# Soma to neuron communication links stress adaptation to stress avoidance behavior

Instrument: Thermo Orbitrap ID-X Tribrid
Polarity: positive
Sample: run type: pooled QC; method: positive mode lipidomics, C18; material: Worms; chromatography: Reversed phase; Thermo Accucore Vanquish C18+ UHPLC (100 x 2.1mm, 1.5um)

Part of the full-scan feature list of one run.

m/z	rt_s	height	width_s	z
622.4083	186	1.7e5	18	-
518.3214	186	1.7e5	6	-
294.1910	186	1.6e5	61	-
429.2997	186	1.5e5	12	-
1165.7463	188	1.5e6	8	1
670.4078	188	3.4e5	26	-
787.5264	188	2.5e5	18	2
483.4083	188	2.0e5	21	-
676.4180	189	8.9e5	14	1
702.9528	189	7.5e5	14	2
632.3919	189	4.3e5	27	-
468.9710	189	3.2e5	12	3
270.2791	189	2.5e5	9	-
1404.8989	189	2.0e5	11	-
298.2739	191	1.5e6	11	1
311.2944	191	4.9e5	72	1
755.4685	191	2.7e5	6	1
385.2218	191	1.5e5	149	-
339.2891	192	1.6e6	8	1
502.2904	192	7.6e5	8	1
556.4418	192	2.9e5	14	-
443.3342	192	2.3e5	15	-
575.3451	192	1.9e5	8	-
916.5174	192	1.7e5	46	-
1008.7001	194	7.0e5	8	1
1001.6568	194	4.6e5	6	-
872.5058	194	2.9e5	23	1
281.2474	194	2.2e5	90	-
450.3059	194	2.0e5	88	-
748.4554	194	1.9e5	35	-
316.2845	194	1.8e5	8	-
544.3372	195	1.6e6	9	1
896.4633	195	1.0e6	6	1
438.3788	195	7.5e5	27	1
684.4230	195	6.8e5	21	1
394.3525	195	6.4e5	20	1
608.3924	195	6.2e5	11	1
594.3762	195	4.3e5	14	1
660.4235	195	4.0e5	18	1
529.3776	195	3.5e5	8	-
